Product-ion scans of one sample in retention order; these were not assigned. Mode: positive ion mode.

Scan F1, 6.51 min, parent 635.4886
strong (>30%): 353.353 633.688
medium (5-30%): 150.180 295.282 311.302 354.353 355.365 570.587 575.614 593.631

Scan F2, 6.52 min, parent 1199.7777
strong (>30%): 575.623 576.624 921.894 922.906 1198.170
medium (5-30%): 219.247 577.628 643.739 645.687 648.684 670.718 899.903 900.907 1138.267

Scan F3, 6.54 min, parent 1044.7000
strong (>30%): 340.297 368.318 375.275 386.337 432.351 575.631 576.637 985.018 986.034
medium (5-30%): 369.312 393.290 414.340 812.801 1043.043

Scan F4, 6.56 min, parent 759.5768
strong (>30%): 647.556 757.697
medium (5-30%): 423.268 431.324 432.313 515.466 516.465 535.411 536.421 645.555 646.557 648.563 756.664 757.159

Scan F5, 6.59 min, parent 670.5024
strong (>30%): 389.293 446.328 558.472 559.478
medium (5-30%): 361.288 383.287 428.312 447.334 592.593 601.449 648.208 667.238 667.590 668.617

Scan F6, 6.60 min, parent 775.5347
strong (>30%): 551.376 663.521 664.526
medium (5-30%): 477.291 495.303 533.362 552.383 553.380 589.436 607.452 665.535 719.589 720.596 773.699

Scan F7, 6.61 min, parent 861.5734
strong (>30%): 247.143 293.157 311.165 351.168 801.692 859.760
medium (5-30%): 150.156 269.133 309.152 367.242 689.540 802.690 803.697 858.747

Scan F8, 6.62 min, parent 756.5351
strong (>30%): 645.547 647.559 753.674
medium (5-30%): 150.157 307.132 335.218 381.211 515.449 535.421 575.526 644.538 646.548 685.574 754.707

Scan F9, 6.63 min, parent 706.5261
strong (>30%): 150.153 362.260 594.496 595.505 703.629
medium (5-30%): 334.267 344.251 380.279 436.342 438.363 448.415 482.352 604.543 704.639

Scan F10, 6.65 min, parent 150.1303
strong (>30%): 135.130
medium (5-30%): 134.121 136.133

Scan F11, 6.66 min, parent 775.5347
strong (>30%): 267.140 285.149 335.280 551.380 605.512 663.531 664.533 665.542 717.656
medium (5-30%): 477.292 533.368 589.434 719.604 773.714

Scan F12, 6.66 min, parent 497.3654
strong (>30%): 329.232 495.503

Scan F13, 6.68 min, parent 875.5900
strong (>30%): 259.147 305.161 323.174 588.461 703.568 812.749 815.716 816.718 872.784 873.789
medium (5-30%): 277.161 362.226 700.605 813.754

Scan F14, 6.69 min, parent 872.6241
strong (>30%): 259.148 277.160 305.159 323.173 531.390 588.457 700.606 703.568 812.753 813.755 815.715 816.720 870.770
medium (5-30%): 316.215

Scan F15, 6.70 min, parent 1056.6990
strong (>30%): 334.244 352.255 362.246 370.269 380.253 398.267 444.283 764.651 824.674 936.827 996.860 997.875
medium (5-30%): 884.716 998.883

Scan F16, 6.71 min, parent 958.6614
strong (>30%): 257.164 285.168 303.181 313.166 314.230 331.177 349.192 360.244 367.209 406.262 898.801 899.812 901.760 956.823

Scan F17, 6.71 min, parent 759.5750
strong (>30%): 535.418 646.560 647.569 648.578 756.679 757.707
medium (5-30%): 150.158 431.324 432.312 497.368 515.475 533.410 644.536 645.568

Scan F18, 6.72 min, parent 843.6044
strong (>30%): 783.732 784.731
medium (5-30%): 150.153 277.209 295.232 323.219 407.360 541.497 559.430 671.580 761.737 775.670 841.761 842.071

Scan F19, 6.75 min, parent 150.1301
strong (>30%): 135.129
medium (5-30%): 134.120 136.133

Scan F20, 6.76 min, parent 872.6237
strong (>30%): 259.148 287.149 305.162 323.173 588.461 643.540 700.608 703.571 812.755 815.717
medium (5-30%): 277.162 362.232 813.761 870.774

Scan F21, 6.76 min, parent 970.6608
strong (>30%): 280.221 308.223 326.235 336.224 354.236 372.251 400.256 418.264 626.481 738.628 798.665 850.777 910.808 911.815

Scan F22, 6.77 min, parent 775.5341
strong (>30%): 150.154 193.124 221.124 249.124 265.123 267.138 285.153 663.537 664.544 665.559 773.717
medium (5-30%): 605.511 717.662 772.706

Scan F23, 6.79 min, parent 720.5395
strong (>30%): 278.192 324.208 436.352 496.383 608.528 609.535
medium (5-30%): 306.190 340.243 384.238 390.337 392.353 437.352 452.381 497.388

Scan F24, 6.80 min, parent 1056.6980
strong (>30%): 352.260 380.253 398.267 403.261 444.280 996.867 997.892 998.896 999.896
medium (5-30%): 334.242 362.237 370.271 885.751 936.832

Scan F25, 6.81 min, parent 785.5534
strong (>30%): 150.159 674.593 729.659 782.731 783.694 784.023
medium (5-30%): 279.137 479.408 501.369 647.680 673.570 675.597 677.558 685.613

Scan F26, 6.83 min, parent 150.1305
strong (>30%): 135.056
medium (5-30%): 134.047 136.059

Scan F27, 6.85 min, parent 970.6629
strong (>30%): 308.054 326.055 354.042 372.045 400.028 418.035 626.134 738.221 798.223 850.307 910.305 911.312
medium (5-30%): 627.141 799.223

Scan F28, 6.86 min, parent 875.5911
strong (>30%): 259.006 286.991 304.992 322.996 812.298 815.266 872.300 873.308
medium (5-30%): 362.030 379.035 588.137 700.223 703.179 816.277

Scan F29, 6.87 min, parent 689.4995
strong (>30%): 465.078 577.160 579.173
medium (5-30%): 352.991 361.091 403.095 404.104 466.081 467.091 578.163 580.180 629.253 687.263
weak (<5%): 521.113

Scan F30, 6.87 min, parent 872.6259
strong (>30%): 259.004 277.010 286.991 304.993 322.995 700.217 812.303 813.313 815.271
medium (5-30%): 316.042 760.217 810.290 816.273 870.291

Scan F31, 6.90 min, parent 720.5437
strong (>30%): 280.053 306.026 384.025 392.133 450.115 496.108 548.185 608.191 609.187 717.271
medium (5-30%): 278.039 390.117 452.131 562.207

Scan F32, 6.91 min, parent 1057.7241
strong (>30%): 352.063 357.059 362.053 375.050 376.983 380.049 398.053 444.035 997.337 999.348
medium (5-30%): 370.065 426.040 803.284 998.343

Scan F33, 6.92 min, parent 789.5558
strong (>30%): 278.986 296.989 505.090 617.174 618.179 677.176 729.261 730.262 786.295 787.299
medium (5-30%): 260.984 506.092 674.216 678.177

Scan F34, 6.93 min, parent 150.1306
strong (>30%): 135.055
medium (5-30%): 134.046 136.058

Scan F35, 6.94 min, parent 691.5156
strong (>30%): 577.160 579.170 689.242
medium (5-30%): 352.995 403.097 465.075 467.091 578.157 580.173
weak (<5%): 377.091 466.079 468.091

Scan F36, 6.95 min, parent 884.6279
strong (>30%): 328.034 374.022 488.046 600.128 601.136 712.214 713.217 772.214 824.295 825.302
medium (5-30%): 284.061 300.050 302.065 773.215

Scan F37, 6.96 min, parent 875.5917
strong (>30%): 259.003 286.987 304.991 322.995 815.264
medium (5-30%): 244.993 277.007 305.995 323.998 379.035 703.178 816.272 872.314 873.314

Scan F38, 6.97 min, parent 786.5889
strong (>30%): 278.986 296.989 505.091 617.174 677.174 729.259
medium (5-30%): 260.985 393.007 562.126 618.182 674.214 675.213 730.258 784.280

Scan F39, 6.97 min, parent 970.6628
strong (>30%): 280.071 308.052 326.055 354.035 372.042 382.023 400.030 418.031 626.139 738.227 799.241 910.301 911.310 912.329

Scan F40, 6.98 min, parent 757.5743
strong (>30%): 431.089 432.082 515.193 516.191 645.207 646.210 691.258
medium (5-30%): 403.100 647.202 692.257 713.127 753.279 754.315 755.284

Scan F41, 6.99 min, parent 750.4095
strong (>30%): 709.119 710.122 711.115
medium (5-30%): 427.108 469.142 470.145 693.089 694.100 695.089 696.095 712.119
weak (<5%): 488.998 631.190

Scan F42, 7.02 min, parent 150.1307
strong (>30%): 135.128
medium (5-30%): 134.120 136.131
weak (<5%): 120.101

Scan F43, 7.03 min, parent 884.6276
strong (>30%): 374.224 600.455 712.596 713.602 772.626 824.740 825.746
medium (5-30%): 282.201 300.212 302.225 328.211 488.308 601.460 773.635

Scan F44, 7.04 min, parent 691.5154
strong (>30%): 577.468 689.612
medium (5-30%): 353.183 465.323 466.327 578.471 579.479 580.490
weak (<5%): 467.335

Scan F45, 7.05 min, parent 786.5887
strong (>30%): 279.136 297.149 617.507 729.651
medium (5-30%): 233.120 251.134 261.121 353.221 361.297 505.361 674.573 677.541 730.654 784.702

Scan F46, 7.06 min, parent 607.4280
strong (>30%): 239.138 285.056 327.285 355.125 604.549 605.577
medium (5-30%): 150.156

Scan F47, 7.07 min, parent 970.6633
strong (>30%): 308.221 326.240 354.235 355.237 372.239 382.232 390.263 418.258 614.499 626.468 799.674 910.798 911.812 912.818

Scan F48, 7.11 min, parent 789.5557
strong (>30%): 279.194 297.210 729.804
medium (5-30%): 233.170 251.189 261.177 280.197 353.293 505.468 617.636 618.639 677.681 678.689 730.806

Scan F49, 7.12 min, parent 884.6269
strong (>30%): 328.273 374.302 600.575 712.742 713.751 772.787 824.911 825.914
medium (5-30%): 300.277 310.263 330.299 488.401 601.581 773.799

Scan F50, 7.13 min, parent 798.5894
strong (>30%): 574.550 686.720 687.721
medium (5-30%): 150.185 444.365 462.385 463.389 500.456 556.536 575.554 630.628 688.729 795.898 796.897

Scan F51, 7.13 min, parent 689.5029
strong (>30%): 353.253 403.401 465.419 577.589 578.586 687.773
medium (5-30%): 345.334 375.364 376.359 404.401 580.601 667.702 668.043 686.775

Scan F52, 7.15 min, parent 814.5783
strong (>30%): 150.185
medium (5-30%): 136.166 215.162 279.192 280.714 322.334 353.290 463.473 503.471 554.618 743.838 788.733 811.924 812.911

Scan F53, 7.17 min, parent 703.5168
strong (>30%): 479.442 591.610 592.614
medium (5-30%): 367.276 461.424 480.444 593.612

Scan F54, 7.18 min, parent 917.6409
strong (>30%): 150.185 633.595 745.770 746.763 857.930 858.935 916.012
medium (5-30%): 151.190 287.203 634.592 647.743 805.809 913.999 915.014

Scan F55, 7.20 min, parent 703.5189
strong (>30%): 479.460 591.632 592.636
medium (5-30%): 367.291 461.442 480.464 593.642
weak (<5%): 322.301

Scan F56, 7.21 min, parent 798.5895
strong (>30%): 574.574 686.747 687.750
medium (5-30%): 150.190 444.382 462.402 463.404 500.469 518.478 556.555 575.579 576.575 630.658 688.757

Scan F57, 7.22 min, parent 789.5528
strong (>30%): 279.204 297.219
medium (5-30%): 205.171 233.177 298.231 353.311 505.486 617.662 619.651 677.707 678.715 729.836 730.835 785.885

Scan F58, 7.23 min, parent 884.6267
strong (>30%): 282.269 300.284 328.297 356.298 374.311 488.431 712.768 772.821 773.827 824.952 880.968 881.318 882.040 883.039

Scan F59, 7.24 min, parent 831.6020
strong (>30%): 150.192
medium (5-30%): 151.194 607.597 608.594 703.800 719.771 720.777
weak (<5%): 495.419 589.590 829.942

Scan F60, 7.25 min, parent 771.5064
strong (>30%): 703.807 704.806
medium (5-30%): 479.456 485.489 591.633 592.642 705.819
weak (<5%): 486.490 487.495 769.902

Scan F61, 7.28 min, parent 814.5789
strong (>30%): 136.170 150.193 810.957 811.955 812.958
medium (5-30%): 307.203 501.595 533.657 545.014 558.357 575.706 703.802 765.914 809.940

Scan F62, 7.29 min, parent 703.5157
strong (>30%): 479.201 591.312 592.315
medium (5-30%): 245.087 286.109 304.118 322.125 350.115 367.090 434.235 462.225 480.209 593.317
weak (<5%): 276.128

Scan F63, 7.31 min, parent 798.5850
strong (>30%): 462.156 574.260 686.373 687.378
medium (5-30%): 136.097 335.183 444.142 485.217 487.239 537.329 556.262 575.270 630.320 688.370

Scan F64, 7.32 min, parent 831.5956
strong (>30%): 150.110 607.267 719.381 720.382
medium (5-30%): 365.032 391.227 477.150 495.159 589.269 590.259 608.279 701.367 721.380 829.513

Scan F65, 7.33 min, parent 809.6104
strong (>30%): 150.112 527.294
medium (5-30%): 151.115 158.941 181.027 261.051 263.061 427.207 469.252 470.253 485.253 528.286 767.476 805.495

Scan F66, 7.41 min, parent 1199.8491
strong (>30%): 537.212 538.214 685.203
medium (5-30%): 539.213 686.205 687.209

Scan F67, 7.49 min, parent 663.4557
strong (>30%): 383.140 439.203 495.266 551.328
medium (5-30%): 327.076 384.141 440.207 496.268 552.331 607.395
weak (<5%): 307.109 441.206 497.275 608.397

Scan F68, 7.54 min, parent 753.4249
strong (>30%): 685.435 686.432
medium (5-30%): 469.294 471.305 687.447 749.574 750.579
weak (<5%): 470.306 705.480 749.871

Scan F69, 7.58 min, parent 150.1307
strong (>30%): 135.130
medium (5-30%): 134.120 136.133

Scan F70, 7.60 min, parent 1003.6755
strong (>30%): 285.164 303.178 313.167 331.177 359.181 377.191 659.498 828.713 943.823 944.819 1000.884 1001.887
medium (5-30%): 395.207 940.844

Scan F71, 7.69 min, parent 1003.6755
strong (>30%): 285.218 303.238 313.223 331.237 349.258 359.245 377.260 395.278 943.998 945.000 1001.072 1002.085
medium (5-30%): 659.624 942.029

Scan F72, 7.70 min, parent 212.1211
strong (>30%): 119.105 195.166
medium (5-30%): 196.168

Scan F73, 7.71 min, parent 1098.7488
strong (>30%): 334.310 340.320 386.339 398.335 408.327 426.353 472.370 866.891 928.931 979.050 1039.101 1040.105 1041.122 1042.139

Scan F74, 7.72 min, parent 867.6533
strong (>30%): 585.608 863.981
medium (5-30%): 389.363 417.411 527.529 529.539 543.539 581.631 586.602 614.638 686.683 825.913 864.526 865.955

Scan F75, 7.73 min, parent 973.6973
strong (>30%): 305.216 333.222 351.235 689.680 801.839 802.847 861.889 914.011 915.009 916.018 971.083 972.081
medium (5-30%): 577.503 912.011

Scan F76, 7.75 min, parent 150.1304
strong (>30%): 135.156
medium (5-30%): 134.147 136.160

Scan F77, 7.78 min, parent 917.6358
strong (>30%): 287.203 305.217 333.222 351.239 633.592 745.766 802.851 805.814 857.934 858.930 859.935 915.010 916.014
medium (5-30%): 806.813

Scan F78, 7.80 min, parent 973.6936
strong (>30%): 287.204 305.214 351.240 577.512 689.679 690.682 801.851 802.853 861.895 914.012 915.026 971.096 972.097
medium (5-30%): 633.596

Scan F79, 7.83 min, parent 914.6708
strong (>30%): 305.219 333.223 351.238 633.593 745.762 857.935 858.932 913.005
medium (5-30%): 287.202 746.768 801.845 802.848 803.853 805.814

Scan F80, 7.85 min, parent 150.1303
strong (>30%): 135.156
medium (5-30%): 134.148 136.159
weak (<5%): 120.126

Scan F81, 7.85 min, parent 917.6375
strong (>30%): 287.203 333.223 351.239 633.593 745.767 746.771 805.810 857.935 858.936 915.013 916.016
medium (5-30%): 259.196 305.219 859.944

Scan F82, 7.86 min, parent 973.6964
strong (>30%): 287.198 333.225 351.241 352.242 577.510 689.676 801.857 802.851 861.889 862.900 914.019 915.025 972.086
medium (5-30%): 912.011

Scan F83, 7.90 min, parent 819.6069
strong (>30%): 150.186 595.573 705.711 707.740 708.740 817.885
medium (5-30%): 151.190 280.267 392.428 550.622 651.645 662.773 663.785 706.738

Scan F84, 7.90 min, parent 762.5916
strong (>30%): 150.189 234.243 280.262 336.345 380.361 392.428 492.518 494.538 538.532 605.689 606.700 607.701 650.706 651.705

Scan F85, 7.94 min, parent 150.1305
strong (>30%): 135.156
medium (5-30%): 134.148 136.158

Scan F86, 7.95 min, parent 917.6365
strong (>30%): 333.223 351.243 633.600 745.769 857.938 858.936
medium (5-30%): 287.200 305.220 634.601 746.771 805.806 859.942 915.016 916.022

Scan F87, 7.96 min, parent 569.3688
strong (>30%): 227.031 525.591 526.640 566.703 567.716

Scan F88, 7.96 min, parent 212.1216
strong (>30%): 119.105 195.165
medium (5-30%): 120.111 170.162 196.178

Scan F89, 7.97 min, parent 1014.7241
strong (>30%): 303.237 342.303 349.262 406.339 446.348 670.682 730.739 782.851 840.875 842.884 953.053 955.065 956.064 1013.090

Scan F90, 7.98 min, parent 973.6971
strong (>30%): 287.201 305.224 333.224 351.243 352.247 577.514 689.685 801.855 802.852 914.026 915.022 916.037 971.100 972.098

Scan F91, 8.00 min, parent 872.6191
strong (>30%): 212.200 213.203 869.977 870.969
medium (5-30%): 431.078 783.880 787.376 808.610 868.000 868.978

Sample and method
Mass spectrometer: micrOTOF-Q II
This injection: run type: blank
Dataset: Tomato Plant 3D Swabs with controls
